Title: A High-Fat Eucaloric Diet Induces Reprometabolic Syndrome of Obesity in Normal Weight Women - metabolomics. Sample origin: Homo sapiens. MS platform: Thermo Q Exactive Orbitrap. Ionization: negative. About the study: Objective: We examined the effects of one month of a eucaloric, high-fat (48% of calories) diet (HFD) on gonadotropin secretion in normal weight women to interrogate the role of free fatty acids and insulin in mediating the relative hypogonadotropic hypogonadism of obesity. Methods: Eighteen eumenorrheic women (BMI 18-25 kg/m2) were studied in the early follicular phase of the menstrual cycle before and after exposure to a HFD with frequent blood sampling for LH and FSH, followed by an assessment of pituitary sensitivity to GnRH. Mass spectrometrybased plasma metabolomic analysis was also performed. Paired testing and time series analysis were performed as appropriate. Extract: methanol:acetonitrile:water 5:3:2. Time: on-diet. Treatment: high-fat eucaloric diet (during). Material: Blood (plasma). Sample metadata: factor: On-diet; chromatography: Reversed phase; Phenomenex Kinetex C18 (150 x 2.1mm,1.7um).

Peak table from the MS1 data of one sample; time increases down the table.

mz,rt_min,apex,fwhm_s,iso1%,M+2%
661.067,0.51,3.2e5,3,62,61
256.002,0.51,3.1e5,3,-,-
951.159,0.51,3.1e5,2,35,-
171.077,0.51,2.7e5,3,-,-
207.014,0.51,2.6e5,3,-,-
271.025,0.51,2.3e5,3,-,-
173.093,0.51,2.1e5,2,-,-
387.036,0.51,2.1e5,2,-,-
405.029,0.51,1.9e5,1,-,-
105.073,0.51,1.4e5,2,-,-
175.503,0.51,1.3e5,3,-,-
298.012,0.51,1.3e5,3,-,-
87.031,0.51,1.3e5,3,-,-
175.003,0.51,1.2e5,3,-,-
332.039,0.51,1.1e5,4,-,-
125.986,0.51,1.1e5,3,-,-
115.063,0.51,1.0e5,3,-,-
486.061,0.52,4.2e5,2,45,-
354.994,0.52,4.2e5,4,-,-
111.007,0.52,4.2e5,3,-,-
245.078,0.52,3.8e5,4,-,-
173.008,0.52,3.7e5,2,-,-
330.095,0.52,3.2e5,4,-,-
102.018,0.52,2.5e5,6,-,-
545.105,0.52,2.4e5,3,-,-
426.023,0.52,2.3e5,2,-,-
563.116,0.52,2.1e5,3,-,-
353.997,0.52,2.0e5,5,-,-
352.015,0.52,1.8e5,4,-,-
247.057,0.52,1.7e5,3,-,-
719.094,0.52,1.5e5,2,-,-
170.069,0.52,1.5e5,4,-,-
411.020,0.52,1.4e5,2,-,-
229.047,0.52,1.2e5,4,-,-
634.092,0.52,1.2e5,2,-,-
98.963,0.52,1.1e5,2,-,-
184.985,0.52,1.1e5,2,-,-
105.018,0.52,4.2e5,5,-,-
141.066,0.52,4.2e5,6,-,-
173.056,0.52,3.0e5,3,-,-
176.992,0.52,2.8e5,4,-,-
229.083,0.52,1.9e5,4,-,-
757.043,0.52,1.8e5,3,-,-
134.035,0.52,1.5e5,3,-,-
129.066,0.52,1.4e5,5,-,-
163.024,0.52,1.0e5,5,-,-
378.019,0.53,2.3e5,3,-,-
180.498,0.53,2.0e5,6,-,-
155.045,0.53,1.7e5,5,-,-
169.061,0.53,1.6e5,4,-,-
263.010,0.53,1.2e5,4,-,-
168.836,0.53,2.7e5,2,-,-
172.830,0.53,1.7e5,3,-,-
98.972,0.53,1.5e5,3,-,-
299.009,0.53,1.0e5,2,-,-
115.002,0.53,9.1e4,5,-,-
658.057,0.53,8.0e4,2,-,-
411.031,0.54,4.2e5,2,-,-
170.832,0.54,3.7e5,3,-,-
444.981,0.54,2.6e5,2,-,-
402.954,0.54,1.6e5,2,-,-
772.010,0.54,1.5e5,2,-,-
106.013,0.54,6.3e4,5,-,-
206.869,0.54,3.9e5,3,-,-
122.035,0.54,3.2e5,9,-,-
176.935,0.54,2.0e5,3,-,-
445.979,0.54,1.4e5,3,-,-
710.011,0.54,1.4e5,2,-,-
386.977,0.54,9.1e4,2,-,-
446.977,0.54,8.2e4,2,-,-
366.008,0.54,7.3e4,3,-,-
316.993,0.54,5.6e4,2,-,-
674.033,0.55,4.2e5,4,33,-
194.946,0.55,2.1e5,3,-,-
224.007,0.55,1.0e5,3,-,-
196.894,0.55,8.5e4,4,-,-
184.942,0.55,7.8e4,3,-,-
284.993,0.55,7.7e4,4,-,-
148.863,0.55,3.4e5,3,-,-
185.950,0.55,2.3e5,4,-,-
174.946,0.55,2.1e5,2,-,-
208.867,0.55,1.9e5,2,-,-
460.993,0.55,1.8e5,3,-,-
409.986,0.55,1.8e5,2,-,-
479.946,0.55,1.8e5,3,-,-
368.986,0.55,1.5e5,5,-,-
351.977,0.55,1.1e5,4,-,-
193.035,0.55,9.0e4,3,-,-
786.975,0.55,9.0e4,3,-,-
386.990,0.55,8.5e4,3,-,-
295.005,0.55,8.0e4,2,-,-
381.487,0.55,7.7e4,2,-,-
174.860,0.55,7.3e4,3,-,-
190.038,0.55,7.3e4,2,-,-
85.999,0.56,4.2e5,3,-,-
300.005,0.56,4.1e5,4,-,-
250.977,0.56,4.1e5,3,-,-
274.105,0.56,4.0e5,3,-,-
329.483,0.56,3.9e5,2,-,-
125.945,0.56,3.8e5,2,-,-
342.988,0.56,3.7e5,4,-,-
356.983,0.56,3.5e5,2,-,-
111.019,0.56,3.5e5,6,-,-
82.970,0.56,3.3e5,4,-,-
330.482,0.56,3.1e5,2,-,-
354.986,0.56,2.9e5,2,-,-
340.001,0.56,2.8e5,4,-,-
462.990,0.56,2.7e5,2,-,-
328.485,0.56,2.7e5,2,-,-
256.016,0.56,2.6e5,3,-,-
164.835,0.56,2.5e5,2,-,-
161.841,0.56,2.5e5,2,-,-
355.985,0.56,2.4e5,2,-,-
217.083,0.56,2.4e5,5,-,-
108.918,0.56,2.4e5,2,-,-
226.976,0.56,2.2e5,5,-,-
159.844,0.56,2.1e5,3,-,-
74.939,0.56,2.1e5,3,-,-
106.921,0.56,2.0e5,2,-,-
200.973,0.56,1.9e5,4,-,-
357.982,0.56,1.7e5,2,-,-
331.481,0.56,1.6e5,3,-,-
411.984,0.56,1.5e5,2,-,-
156.983,0.56,1.4e5,4,-,-
160.061,0.56,1.4e5,5,-,-
91.965,0.56,1.3e5,3,-,-
252.974,0.56,1.3e5,2,-,-
358.980,0.56,1.3e5,2,-,-
434.972,0.56,1.2e5,2,-,-
131.001,0.56,1.2e5,5,-,-
149.011,0.56,1.2e5,4,-,-
441.972,0.56,1.2e5,3,-,-
208.934,0.56,1.1e5,3,-,-
245.043,0.56,1.1e5,3,-,-
435.490,0.56,9.5e4,2,-,-
421.481,0.56,9.0e4,2,-,-
222.010,0.56,8.8e4,2,-,-
728.980,0.56,8.2e4,3,-,-
176.023,0.56,8.1e4,3,-,-
357.995,0.56,7.6e4,2,-,-
152.001,0.56,6.8e4,4,-,-
466.984,0.56,6.4e4,2,-,-
166.061,0.56,6.2e4,4,-,-
176.928,0.56,5.7e4,2,-,-
123.948,0.56,3.4e5,3,-,-
246.982,0.56,3.3e5,3,-,-
299.986,0.56,3.0e5,2,-,-
209.030,0.56,2.3e5,5,-,-
290.993,0.56,2.1e5,3,-,-
432.976,0.56,2.0e5,3,-,-
227.984,0.56,1.9e5,3,-,-
305.977,0.56,1.8e5,2,-,-
415.948,0.56,1.8e5,3,-,-
382.486,0.56,1.7e5,2,-,-
327.486,0.56,1.7e5,2,-,-
190.892,0.56,1.6e5,2,-,-
201.802,0.56,1.5e5,3,-,-
192.889,0.56,1.5e5,3,-,-
124.990,0.56,1.5e5,3,-,-
407.990,0.56,1.4e5,3,-,-
417.946,0.56,1.3e5,2,-,-
116.003,0.56,1.2e5,3,-,-
489.491,0.56,1.1e5,1,-,-
180.859,0.56,1.1e5,4,-,-
485.979,0.56,1.1e5,2,-,-
487.976,0.56,1.1e5,2,-,-
395.967,0.56,1.0e5,4,-,-
463.988,0.56,9.4e4,2,-,-
149.045,0.56,8.8e4,2,-,-
158.938,0.56,8.6e4,3,-,-
353.987,0.56,8.4e4,1,-,-
727.978,0.56,8.1e4,4,-,-
118.000,0.56,8.0e4,3,-,-
158.846,0.56,7.8e4,1,-,-
189.040,0.56,7.8e4,2,-,-
383.486,0.56,7.8e4,2,-,-
475.483,0.56,7.5e4,2,-,-
302.982,0.56,7.3e4,2,-,-
464.986,0.57,1.8e5,3,-,-
349.006,0.57,1.6e5,3,-,-
375.985,0.57,1.6e5,3,-,-
167.996,0.57,1.3e5,3,-,-
369.984,0.57,1.2e5,3,-,-
515.993,0.57,1.2e5,2,-,-
322.002,0.57,9.3e4,2,-,-
308.099,0.57,6.9e4,2,-,-
195.051,0.57,2.9e5,3,-,-
286.026,0.57,2.1e5,2,-,-
182.031,0.57,2.0e5,3,-,-
151.873,0.57,1.8e5,3,-,-
760.952,0.57,1.7e5,3,37,64
165.040,0.57,1.5e5,5,-,-
463.954,0.57,1.4e5,3,-,-
168.831,0.57,1.2e5,2,-,-
200.931,0.57,9.5e4,2,-,-
178.858,0.57,9.4e4,2,-,-
198.934,0.57,8.4e4,2,-,-
343.047,0.57,5.6e4,2,-,-
120.019,0.57,5.0e4,6,-,-
154.927,0.58,4.2e5,3,-,-
157.862,0.58,3.7e5,3,-,-
203.103,0.58,3.5e5,2,-,-
163.839,0.58,3.2e5,2,-,-
156.865,0.58,3.2e5,3,-,-
724.975,0.58,3.1e5,3,32,35
165.837,0.58,2.6e5,2,-,-
176.836,0.58,2.3e5,3,-,-
130.050,0.58,2.2e5,3,-,-
688.998,0.58,1.9e5,3,71,-
181.000,0.58,1.5e5,2,-,-
156.924,0.58,1.5e5,3,-,-
124.014,0.58,1.5e5,2,-,-
76.987,0.58,1.4e5,6,-,-
176.981,0.58,1.3e5,2,-,-
335.982,0.58,1.3e5,2,-,-
140.011,0.58,1.2e5,2,-,-
710.980,0.58,1.2e5,2,-,-
125.000,0.58,1.0e5,2,-,-
437.918,0.58,9.8e4,2,-,-
173.842,0.58,9.7e4,2,-,-
142.050,0.58,9.6e4,2,-,-
189.087,0.58,9.6e4,3,-,-
441.925,0.58,9.3e4,2,-,-
138.030,0.58,9.1e4,5,-,-
167.834,0.58,8.9e4,1,-,-
693.007,0.58,7.1e4,4,-,-
84.019,0.58,5.2e4,4,-,-
136.051,0.59,4.1e5,7,-,-
137.873,0.59,3.7e5,1,-,-
166.012,0.59,3.6e5,1,-,-
266.947,0.59,3.5e5,1,-,-
296.038,0.59,3.4e5,2,-,-
91.002,0.59,3.0e5,3,-,-
125.034,0.59,2.7e5,7,-,-
107.024,0.59,2.5e5,7,-,-
206.032,0.59,2.5e5,1,-,-
139.870,0.59,2.5e5,1,-,-
199.010,0.59,2.5e5,2,-,-
187.009,0.59,2.2e5,2,-,-
112.998,0.59,2.0e5,2,-,-
129.029,0.59,1.8e5,8,-,-
90.018,0.59,1.5e5,2,-,-
148.051,0.59,1.3e5,7,-,-
217.003,0.59,1.3e5,1,-,-
110.023,0.59,1.2e5,3,-,-
88.003,0.59,1.2e5,8,-,-
123.019,0.59,1.2e5,4,-,-
96.019,0.59,1.1e5,2,-,-
172.946,0.59,1.1e5,2,-,-
189.988,0.59,1.0e5,1,-,-
154.933,0.59,9.7e4,1,-,-
112.014,0.59,9.5e4,2,-,-
443.921,0.59,9.3e4,3,-,-
139.001,0.59,8.9e4,2,-,-
152.936,0.59,8.5e4,2,-,-
126.030,0.59,8.3e4,5,-,-
244.968,0.59,7.8e4,1,-,-
150.887,0.59,7.8e4,3,-,-
139.025,0.59,7.7e4,2,-,-
119.024,0.59,7.6e4,4,-,-
118.040,0.59,7.4e4,3,-,-
126.018,0.59,6.5e4,3,-,-
138.066,0.59,6.3e4,2,-,-
121.013,0.59,6.1e4,2,-,-
210.931,0.59,5.8e4,2,-,-
82.028,0.59,3.8e5,3,-,-
69.008,0.59,3.7e5,4,-,-
150.889,0.59,3.5e5,2,-,-
137.891,0.59,3.5e5,2,-,-
201.025,0.59,3.5e5,2,-,-
224.980,0.59,3.4e5,1,-,-
84.008,0.59,3.1e5,8,-,-
98.965,0.59,2.7e5,2,-,-
127.000,0.59,2.6e5,2,-,-
108.019,0.59,2.5e5,3,-,-
99.924,0.59,1.9e5,2,-,-
146.982,0.59,1.8e5,1,-,-
140.045,0.59,1.8e5,7,-,-
260.024,0.59,1.7e5,2,-,-
234.976,0.59,1.7e5,2,-,-
118.898,0.59,1.5e5,2,-,-
165.005,0.59,1.4e5,2,-,-
134.035,0.59,1.4e5,5,-,-
82.040,0.59,1.2e5,3,-,-
73.969,0.59,1.2e5,1,-,-
152.886,0.59,1.1e5,1,-,-
143.045,0.59,1.0e5,10,-,-
213.880,0.59,1.0e5,3,-,-
235.974,0.59,1.0e5,1,-,-
121.040,0.59,1.0e5,6,-,-
236.971,0.59,8.2e4,1,-,-
138.889,0.59,8.0e4,3,-,-
112.039,0.59,7.6e4,2,-,-
112.003,0.59,7.1e4,2,-,-
127.014,0.59,6.9e4,6,-,-
169.951,0.59,5.6e4,1,-,-
65.997,0.59,5.3e4,2,-,-
220.960,0.59,4.4e4,2,-,-
159.014,0.59,3.8e4,2,-,-
135.970,0.60,3.7e5,2,-,-
73.028,0.60,2.8e5,3,-,-
100.998,0.60,2.4e5,3,-,-
112.984,0.60,1.5e5,2,-,-
220.028,0.60,1.5e5,1,-,-
198.028,0.60,1.4e5,1,-,-
187.097,0.60,8.9e4,1,-,-
383.987,0.60,7.1e4,2,-,-
124.039,0.60,5.3e4,1,-,-
321.967,0.60,3.5e5,3,-,-
181.050,0.60,2.3e5,1,-,-
144.011,0.60,1.3e5,1,-,-
159.893,0.60,1.1e5,54,-,-
323.964,0.60,1.0e5,3,-,-
127.039,0.60,6.3e4,8,-,-
152.938,0.60,5.5e4,1,-,-
630.992,0.60,5.1e4,2,-,-
172.957,0.61,4.0e5,2,-,-
194.905,0.61,2.5e5,2,-,-
383.967,0.61,1.3e5,4,-,-
244.998,0.61,6.5e4,2,-,-
260.999,0.61,5.3e4,1,-,-
154.946,0.61,4.7e4,2,-,-
118.950,0.61,3.3e4,2,-,-
173.957,0.61,3.3e4,2,-,-
240.871,0.61,3.2e4,2,-,-
216.854,0.61,3.2e4,2,-,-
162.967,0.61,3.0e4,2,-,-
462.070,0.61,2.4e4,2,-,-
258.987,0.61,2.0e4,2,-,-
150.022,0.62,8.9e4,2,-,-
302.993,0.62,3.0e4,2,-,-
181.965,0.62,7.2e4,1,-,-
411.005,0.63,1.4e5,1,-,-
249.021,0.63,7.8e4,2,-,-
205.017,0.63,7.5e4,2,-,-
203.020,0.63,2.3e5,2,-,-
292.059,0.63,1.2e5,1,-,-
243.039,0.63,1.0e5,2,-,-
79.956,0.63,9.0e4,2,-,-
274.141,0.63,3.5e4,3,-,-
391.033,0.63,2.1e4,2,-,-
159.029,0.64,4.5e5,2,-,-
354.152,0.64,4.4e5,2,-,-
115.050,0.64,4.3e5,1,-,-
311.110,0.64,4.2e5,2,-,-
313.113,0.64,3.2e5,2,-,-
175.024,0.64,3.2e5,2,-,-
125.023,0.64,3.2e5,2,-,-
167.043,0.64,3.2e5,3,-,-
269.088,0.64,3.0e5,2,-,-
323.110,0.64,3.0e5,2,-,-
310.115,0.64,2.9e5,2,-,-
213.017,0.64,2.7e5,2,-,-
193.035,0.64,2.5e5,2,-,-
146.058,0.64,2.4e5,2,-,-
304.000,0.64,2.3e5,8,-,-
357.105,0.64,1.8e5,2,-,-
299.098,0.64,1.7e5,2,-,-
141.018,0.64,1.7e5,2,-,-
99.007,0.64,1.6e5,2,-,-
120.011,0.64,1.4e5,2,-,-
242.000,0.64,1.4e5,8,-,-
247.023,0.64,1.4e5,2,-,-
222.062,0.64,1.3e5,2,-,-
91.027,0.64,1.2e5,2,-,-
204.981,0.64,1.1e5,2,-,-
213.049,0.64,1.0e5,3,-,-
347.108,0.64,1.0e5,2,-,-
218.067,0.64,9.7e4,2,-,-
271.068,0.64,9.7e4,2,-,-
300.076,0.64,9.5e4,1,-,-
159.077,0.64,9.3e4,2,-,-
355.137,0.64,8.0e4,2,-,-
97.028,0.64,7.7e4,2,-,-
107.034,0.64,6.9e4,4,-,-
279.982,0.64,6.8e4,2,-,-
168.066,0.64,6.1e4,1,-,-
125.006,0.64,5.9e4,2,-,-
296.099,0.64,5.3e4,2,-,-
265.021,0.64,5.1e4,4,-,-
461.086,0.64,4.9e4,1,-,-
296.992,0.64,4.5e4,2,-,-
283.104,0.64,4.5e4,1,-,-
287.086,0.64,4.5e4,2,-,-
275.018,0.64,4.4e4,2,-,-
464.058,0.64,4.2e4,2,-,-
282.083,0.64,4.0e4,1,-,-
186.038,0.64,3.9e4,2,-,-
430.064,0.64,3.7e4,2,-,-
255.072,0.64,3.4e4,2,-,-
147.040,0.64,2.6e4,2,-,-
173.009,0.64,2.6e4,3,-,-
180.033,0.64,2.4e4,1,-,-
117.018,0.65,3.2e5,2,-,-
178.050,0.65,2.2e5,2,-,-
237.061,0.65,1.6e5,2,-,-
83.012,0.65,1.3e5,2,-,-
261.059,0.65,1.1e5,3,-,-
307.115,0.65,9.7e4,2,-,-
434.107,0.65,9.2e4,2,-,-
